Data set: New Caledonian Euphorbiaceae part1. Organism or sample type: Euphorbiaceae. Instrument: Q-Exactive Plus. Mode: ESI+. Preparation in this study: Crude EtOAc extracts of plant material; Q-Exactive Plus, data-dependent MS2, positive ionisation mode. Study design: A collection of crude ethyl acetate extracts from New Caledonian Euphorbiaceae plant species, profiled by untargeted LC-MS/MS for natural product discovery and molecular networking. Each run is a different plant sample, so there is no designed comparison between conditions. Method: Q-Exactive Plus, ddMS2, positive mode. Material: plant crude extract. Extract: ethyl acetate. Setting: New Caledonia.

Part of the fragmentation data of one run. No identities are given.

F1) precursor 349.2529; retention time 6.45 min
strong (>30%): 95.0859 349.2519 275.1789 331.2416 109.1014 81.0703 235.1479 183.1165 251.1790 169.1011 195.1167
medium (5-30%): 119.0856 95.0496 237.1631 209.1324 261.1633 173.1324 157.1010 223.1476 107.0858 197.1322 105.0700 207.1168 93.0703 293.1900 69.0704 321.2567 233.1315 171.1171 263.1792 249.1642 121.1014 145.1010 159.1167 211.1481 221.1324

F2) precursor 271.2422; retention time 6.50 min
strong (>30%): 271.2418 201.1637 175.1480 109.1014 95.0859 81.0704
medium (5-30%): 215.1795 161.1323 149.1324 121.1012 189.1637 119.0857 107.0857 133.1011 105.0702 147.1165 187.1481 123.1168 163.1479 159.1169 135.1167 69.0704 145.1010 173.1325 93.0704 137.1323 131.0855 83.0861 67.0548 177.1628 229.1950 111.1171 214.1673 57.0704 121.0649
weak (<5%): 55.0549

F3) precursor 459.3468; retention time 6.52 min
strong (>30%): 167.1431 95.0860 177.1636 107.0859 109.1013 301.2151 121.1012 81.0703 69.0705 133.1012 149.1326 123.1169 147.1171 119.0857 135.1168 187.1484 195.1743 159.1167
medium (5-30%): 173.1326 161.1320 283.2062 93.0705 145.1007 83.0860 163.1482 185.1332 111.1170 137.1324 423.3249 105.0703 161.0962 57.0705 241.1954 89.0602 121.0650 99.0444

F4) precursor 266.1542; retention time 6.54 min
strong (>30%): 251.1304
medium (5-30%): 266.1539 224.1069 252.1361 223.1343 223.1004
weak (<5%): 238.1589

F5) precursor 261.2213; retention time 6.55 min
strong (>30%): 93.0702 107.0857 121.1012 135.1167 81.0703 95.0858 261.2209 149.1323 243.2105 79.0547 67.0548 163.1480 109.1014 133.1011 147.1167 145.1011
medium (5-30%): 119.0856 161.1325 159.1168 131.0855 105.0702 173.1323 69.0704 91.0546 187.1481 83.0859 215.1792 64.0426 55.0548 123.1170 177.1637 175.1481 111.0806 99.0807 201.1633 57.0705

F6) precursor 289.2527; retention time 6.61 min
strong (>30%): 163.1481 149.1325
medium (5-30%): 107.0858 135.1169 123.1170 109.1015 81.0704 95.0859 93.0704 121.1014 69.0705 289.2526 164.1515 161.1326
weak (<5%): 67.0550 175.1481 189.1640 147.1170 119.0859 83.0859 133.1011 105.0702 159.1167 271.2419 173.1326 177.1634 125.0961 145.1011 215.1793 187.1480 201.1637

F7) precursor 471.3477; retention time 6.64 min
strong (>30%): 407.3318 411.3269
medium (5-30%): 95.0861 408.3345 425.3441 121.1016 107.0860 109.1017 81.0704 133.1014 119.0858 161.1327 453.3386 123.1171 69.0706 135.1172 203.1437 435.3274 147.1174 93.0705 315.1973 189.1645 145.1009 269.1919 163.1488 175.1483 159.1171 137.1326 173.1325 165.1281 149.1328 187.1488 213.1642 412.3299 105.0704 191.1799

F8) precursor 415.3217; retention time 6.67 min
strong (>30%): 95.0861 191.1431 121.1015 109.1016 135.1170 107.0859 173.1324 177.1277 81.0704 159.1170 147.1171 133.1015 149.1328 119.0859 161.1322 93.0703 195.1382 205.1590 163.1118 397.3137 145.1015 135.0804 163.1486
medium (5-30%): 187.1483 69.0706 64.0124 201.1637 123.1173 189.1640 175.1484 105.0703 64.0161 177.1635 83.0860 165.1280 151.1122

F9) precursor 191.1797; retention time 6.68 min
strong (>30%): 191.1795 135.1170 121.1014 95.0860 109.1015 149.1326 107.0859
medium (5-30%): 69.0705 93.0704 83.0862 81.0705 97.1016 55.0550 133.1014 57.0706
weak (<5%): 123.1171 79.0548 67.0549 136.1205 147.1172 150.1362 173.1327 119.0858 173.0962 163.0280 131.0855 122.1047 105.0704 163.1484

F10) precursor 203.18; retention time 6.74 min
strong (>30%): 203.1797 133.1013 147.1169 95.0860 119.0858 161.1327 105.0702
medium (5-30%): 109.1015 121.1013 107.0859 81.0704 69.0705 175.1483 146.1046 160.1215 159.1168 93.0704 83.0862 134.1045 91.0549 145.1016 55.0550
weak (<5%): 123.1169 84.9601 67.0548 120.9650 135.1170 131.0857 174.1380 148.1205 57.0706 132.0892 97.1015 120.0890 108.0893 179.9786

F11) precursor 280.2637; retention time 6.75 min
strong (>30%): 95.0860 81.0705 67.0549 109.1016 69.0706 83.0861 97.1017
medium (5-30%): 123.1171 55.0550 245.2263 107.0860 57.0707 121.1015 93.0703 133.1013 135.1168 263.2376 147.1169 119.0860 137.1325 149.1330 161.1328 114.0916 163.1483 71.0861 105.0703 97.0653 111.0807 79.0547 100.0763 175.1482 64.0154 111.1174 265.1463 91.0548 64.0191

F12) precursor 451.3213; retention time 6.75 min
strong (>30%): 451.3216
medium (5-30%): 378.2920 363.2686 241.1950 95.0860 189.1637
weak (<5%): 121.1015 107.0859 337.2517 133.1012 187.1484 119.0856 201.1642 379.2963 175.1482 135.1169 109.1015 217.1587 255.2106 173.1325 147.1167 171.1167 159.1165 161.1321 105.0698 215.1429 283.2057 69.0705 123.1171 81.0705 203.1800 215.1794 145.1013 163.1482 213.1642 89.0602

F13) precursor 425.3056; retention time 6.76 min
strong (>30%): 69.0704 95.0858 83.0859
medium (5-30%): 109.1012 81.0703 107.0858 121.1012 57.0705 199.1117 157.1012 93.0702 123.1169 135.1164 263.1428 133.1011 55.0549 227.1427 119.0855 147.1167 161.1324 111.0805 149.1329 97.1014 195.1172 109.0649 367.2628 181.1012 173.0951 347.2734 163.1476 67.0547 171.1165 189.1638 89.0602 277.1944 209.1324

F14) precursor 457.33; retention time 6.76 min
strong (>30%): 95.0858 439.3195 109.1014 121.1014 189.1637 107.0857 191.1792 135.1170 81.0702 137.1324 203.1802 201.1633 175.1478 119.0854 149.1325 192.1825 123.1169 69.0704
medium (5-30%): 177.1641 133.1012 163.1477 147.1166 161.1323 96.0890 301.1798 204.1824 217.1584 190.1668 220.1771 83.0858 176.1513 122.1048 93.0702 105.0699 219.1747 136.1197

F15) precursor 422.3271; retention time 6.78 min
strong (>30%): 72.0813 121.1013 69.0705 123.1169 109.1014
medium (5-30%): 83.0860 196.1331 95.0859 97.1015 137.1325 135.1169 147.1168 55.0550 118.0864 81.0703 161.1319 189.1633 119.0856 107.0857 149.1327 133.1012 231.2107 175.1481 123.0807 57.0706 259.2419 163.1478 93.0703 145.1010 67.0548 71.0861 249.2211 159.1166 105.0700 187.1479
weak (<5%): 151.1482

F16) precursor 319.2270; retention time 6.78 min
strong (>30%): 89.0602 95.0860 81.0704 57.0706 107.0861 71.0862 121.1016 64.0267 109.1014 93.0704 69.0705 133.1011
medium (5-30%): 123.1169 147.1169 135.1169 57.0343 201.1637 119.0858 159.1168 105.0702 145.1014 85.1018 97.0651 161.1325 67.0547 111.0805 175.1487 149.1325 83.0859 173.1323 55.0549 123.0805 115.9644 137.1324 135.0802 149.0960

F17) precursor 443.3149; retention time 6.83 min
strong (>30%): 425.3060
medium (5-30%): 95.0862 81.0705 426.3094 137.1330 109.1017 341.2848 217.1591 69.0708 121.1013 315.1964 107.0861 135.1172 353.2849 287.1644 83.0862 149.1329 301.1802 147.1171 97.1018 123.1171 397.3113 111.1173 189.1639
weak (<5%): 163.1485 327.1950 133.1013 93.0705 125.0965 341.2135 289.1816 383.2938 119.0857 57.0707 153.0912 105.0702

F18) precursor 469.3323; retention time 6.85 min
strong (>30%): 229.1590 233.1537
medium (5-30%): 451.3217 215.1433 175.1120 64.0491 99.0446 247.1690 133.1011 469.3342 107.0858 217.1586 119.0857 95.0860 231.1741 189.1642 109.1016 147.1170 121.1011 139.0756 161.0962 187.1484 205.1582 69.0707 243.1752 230.1627 283.2064 433.3102 161.1330 257.1901 81.0706 159.1171 221.1543 105.0703 125.0597 145.1014

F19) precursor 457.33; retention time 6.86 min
strong (>30%): 411.3257 95.0859 121.1013 393.3163 109.1015
medium (5-30%): 133.1012 107.0859 119.0856 135.1169 123.1171 81.0704 439.3196 421.3107 149.1325 69.0705 137.1325 412.3280 175.1480 191.1796 203.1796 161.1329 147.1170 189.1636 301.1803 201.1641 163.1481 229.1587 159.1171 83.0859 145.1011 105.0701 55.0549 177.1643 187.1488 204.1830 255.1750

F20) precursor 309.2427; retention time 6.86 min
strong (>30%): 151.1117 81.0704 69.0705 93.0703 67.0548 95.0495 107.0859 109.1015 81.0340 79.0548 133.1012 95.0860 125.0961
medium (5-30%): 277.2161 105.0703 147.1167 83.0861 55.0549 97.1016 91.0546 161.1326 119.0857 83.0497 71.0862 121.1013 135.1170 109.0650 165.1271 57.0707 171.1167 123.1170 131.0854 99.0807 149.1324 85.0653 231.2106

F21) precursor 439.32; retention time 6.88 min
strong (>30%): 95.0859 411.3258 203.1795 121.1013 109.1015 107.0858 133.1012 147.1168 217.1951 119.0858 123.1170 81.0704 161.1326 135.1169 69.0705 137.1325 191.1794 189.1637
medium (5-30%): 393.3148 159.1167 175.1482 93.0703 201.1642 149.1324 105.0702 187.1481 145.1012 83.0859 173.1326 421.3102 97.1014 175.1125 213.1632 111.1169 163.1484 215.1789

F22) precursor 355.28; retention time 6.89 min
strong (>30%): 81.0704 95.0860 355.2825 109.1015 121.1014 69.0706 67.0549 83.0861 107.0860 97.1016
medium (5-30%): 55.0550 123.1170 133.1012 339.9904 93.0705 161.1329 135.1168 119.0859 308.8997 147.1169 57.0707 175.1484 149.1320 245.2269 57.0344 163.1481 105.0705 263.2370 71.0860 79.0547 137.1324 111.1170 97.0652 91.0546 189.1637 218.8687

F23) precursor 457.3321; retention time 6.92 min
strong (>30%): 217.1588 161.1325
medium (5-30%): 107.0859 109.1016 95.0860 119.0858 121.1014 189.1639 133.1014 393.3161 153.0912 219.1746 421.3109 81.0704 411.3259 149.1331 123.1174 191.1795 287.2367 123.0805 135.1170 125.0960 147.1166 218.1619 175.1486 69.0704 439.3199 159.1167 161.0954 189.1268 203.1435 173.1334 137.1325 163.1483 93.0704 221.1537

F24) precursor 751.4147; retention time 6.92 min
strong (>30%): 457.2336 703.3931 675.3618 441.2361
medium (5-30%): 399.1898 500.2491 676.3659 239.0634 167.0556 718.4165 458.2040 634.3253 661.3505 633.3162 181.0714 485.2273 704.3944 329.1599 253.0796 122.0579 223.0690 400.2016 370.1978 371.2063 237.0853 442.2382 695.3516 499.2391 717.4069
weak (<5%): 415.1869 751.4227 677.3506 357.1427 513.2574 416.1545 314.1849

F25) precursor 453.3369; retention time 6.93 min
strong (>30%): 189.1640 175.1484 119.0859 191.1796 135.1170
medium (5-30%): 95.0860 121.1015 107.0860 133.1014 203.1797 161.1326 93.0704 147.1170 109.1016 217.1592 203.1435 149.1327 201.1642 187.1484 81.0705 177.1639 163.1483 123.1172 105.0704 217.1950 190.1675 159.1171 63.9016 145.1014 173.1328 69.0705 221.1540 199.1482 453.3435 176.1517 215.1790

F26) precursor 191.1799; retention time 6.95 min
strong (>30%): 191.1799 121.1016 135.1172 95.0861 109.1017 107.0860
medium (5-30%): 69.0707 149.1329 93.0705 81.0705 83.0862 97.1018 55.0550 123.1173
weak (<5%): 122.1049 57.0707 173.1330 67.0550 79.0549 96.0893 136.1203 120.0898 133.1014 111.1175 119.0859

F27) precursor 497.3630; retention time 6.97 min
strong (>30%): 229.1954 119.0858 121.1015 255.2112
medium (5-30%): 135.1170 95.0861 109.1016 187.1484 133.1014 107.0860 173.1326 159.1172 215.1797 147.1170 161.1326 123.1171 186.1405 131.0495 81.0705 145.1013 175.1482 201.1640 230.1991 93.0705 241.1950 213.1638 189.1637 199.1486 185.1327 214.1716 149.1329 69.0705 105.0702 177.1638 171.1170 114.0918

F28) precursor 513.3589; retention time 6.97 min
strong (>30%): 175.1482 189.1638 191.1796 135.1170 195.1381
medium (5-30%): 63.9815 95.0859 119.0857 133.1012 107.0858 121.1015 203.1796 147.1168 109.1015 161.1322 221.1537 203.1440 149.1326 63.9778 187.1488 93.0704 177.1643 81.0705 69.0705 177.1277 176.1519 217.1581 193.1602
weak (<5%): 159.1172 163.1487 190.1671 201.1639 145.1019 217.1958 123.1174 105.0703

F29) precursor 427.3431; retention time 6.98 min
strong (>30%): 95.0860 81.0705 57.0707 69.0706 83.0861 97.1017 71.0862 121.1015 109.1015 67.0549 135.1170 85.1018 57.0343 107.0861 55.0550 149.1326
medium (5-30%): 123.1170 97.0653 93.0705 125.0963 111.1172 111.0808 163.1483 139.1118 63.9281 153.1271 137.1328 79.0547 177.1644 115.0757 167.1431 125.1328 63.9319 83.0496 85.0653 71.0497

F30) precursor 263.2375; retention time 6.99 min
strong (>30%): 81.0705 95.0861 67.0550 109.1016
medium (5-30%): 123.1172 93.0705 121.1016 69.0706 133.1014 83.0862 263.2372 245.2266 107.0860 57.0707 79.0549 161.1327 119.0859 135.1171 147.1171 55.0550 97.1017 105.0703 91.0548 163.1483 149.1328 137.1327 97.0653 175.1484 71.0863 151.1483 99.0809 165.1637 85.1018 111.0808 85.0654
weak (<5%): 189.1640

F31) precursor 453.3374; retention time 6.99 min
strong (>30%): 189.1643 175.1487 119.0860 135.1173 95.0862 191.1801 121.1017
medium (5-30%): 107.0861 109.1017 133.1017 203.1800 147.1172 93.0706 161.1329 217.1595 149.1330 81.0707 203.1435 201.1640 217.1953 123.1173 105.0705 163.1484 159.1172 177.1643 69.0707 187.1486 83.0863 173.1329 199.1487 221.1537 145.1015 190.1678 215.1801 60.0452 97.1018

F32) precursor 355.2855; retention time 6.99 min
strong (>30%): 95.0862 81.0706 109.1018 67.0551 355.2832 121.1017 69.0707 83.0863 123.1174 97.1019 135.1173
medium (5-30%): 93.0707 133.1017 149.1327 161.1328 107.0861 245.2271 147.1171 163.1486 175.1486 119.0861 263.2378 55.0551 57.0708 79.0550 91.0550 63.9699 97.0655 137.1328 105.0707 71.0864 57.0344 63.9737 165.1644 111.1174 189.1649

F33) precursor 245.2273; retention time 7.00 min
strong (>30%): 245.2272 161.1330 133.1017 121.1018 95.0862 147.1173 81.0707 175.1487 163.1486 93.0706 107.0862 119.0861 67.0551 109.1018
medium (5-30%): 135.1173 91.0549 149.1329 105.0705 79.0550 69.0707 189.1645 123.1174 57.0707 83.0863 137.1331 177.1643 55.0551 203.1801 151.1486 97.1018 176.1523 162.1363 71.0863
weak (<5%): 131.0861 134.1051 122.1054

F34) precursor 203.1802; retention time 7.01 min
strong (>30%): 203.1801 95.0862 147.1172 109.1018 107.0861
medium (5-30%): 133.1016 119.0860 105.0705 81.0707 121.1017 161.1330 93.0706 175.1486 123.1174 69.0707 67.0551
weak (<5%): 91.0546 135.1174 148.1202 55.0551 83.0862 79.0548 96.0894 145.1019 159.1169 162.1359

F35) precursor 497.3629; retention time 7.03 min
strong (>30%): 229.1956 119.0860 107.0862 497.3607 255.2114 109.1019 133.1015 95.0861 121.1017 173.1332 159.1175 187.1480 81.0705 215.1803
medium (5-30%): 135.1169 131.0497 145.1009 93.0705 147.1173 161.1329 189.1644 201.1641 69.0707 123.1174 186.1402 213.1640 105.0705 67.0549 241.1957 175.1480 83.0862 199.1488 149.1324 230.1990 177.1643 171.1169

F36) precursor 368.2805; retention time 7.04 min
strong (>30%): 86.0606 114.0553 100.0398 58.0659
medium (5-30%): 72.0451 74.0607 95.0860 81.0704 109.1017 69.0706 67.0550 83.0862 292.2638 121.1015 310.2751 135.1171 147.1170 57.0706 189.0065 93.0706 174.9905 116.9719 107.0858 133.1013 102.0556
weak (<5%): 176.9859 119.0855 191.0009 97.1020 55.0549 105.0702 159.1165 118.9676 173.0114 175.0065 145.1014

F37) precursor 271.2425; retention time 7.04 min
strong (>30%): 271.2421 95.0861 105.0703 109.1016 81.0705 107.0859 121.1015 161.1326 175.1484 215.1798 69.0706 119.0858 147.1168 149.1326 123.1171 201.1640 133.1014
medium (5-30%): 135.1171 163.1484 93.0704 159.1169 187.1484 177.1640 125.1327 173.1330 189.1637 145.1014 137.1325 111.1172 228.1376 83.0861 67.0549 131.0856 57.0707 147.0803 97.1016

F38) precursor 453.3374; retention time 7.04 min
strong (>30%): 205.1589 229.1590 233.1539 435.3267 215.1431
medium (5-30%): 163.1119 189.1641 119.0858 247.1690 175.1126 121.1016 95.0861 187.1484 453.3415 175.1481 109.1013 107.0859 133.1016 201.1637 203.1797 135.1169 217.1590 161.1328 149.1327 81.0705 139.0757 177.1642 147.1170 243.1751 436.3290 145.1013 230.1624 125.0597 69.0705 173.1328 93.0704

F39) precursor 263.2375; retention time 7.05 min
strong (>30%): 81.0705 95.0860 67.0549 109.1016
medium (5-30%): 123.1170 69.0705 93.0705 121.1015 133.1014 107.0859 83.0861 263.2369 147.1168 57.0706 245.2266 135.1170 161.1327 119.0858 55.0550 97.1016 79.0547 71.0862 149.1330 97.0652 105.0702 163.1481 91.0549 137.1329 175.1480 111.0810 165.1637 85.0653 99.0808
weak (<5%): 113.0964 151.1481 189.1637

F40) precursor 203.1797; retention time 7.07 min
strong (>30%): 203.1798 147.1171 95.0861 119.0859 133.1014 105.0703 109.1017
medium (5-30%): 107.0860 161.1327 81.0705 121.1016 93.0705 175.1482 69.0706 123.1170 84.9602 91.0548 83.0862 67.0551 145.1012
weak (<5%): 135.1169 55.0549 148.1204 159.1171 160.1246 97.1015 134.1047 66.0881 157.1015 111.9688 112.9674 180.9844 57.0707 79.0549 120.0890 96.0894
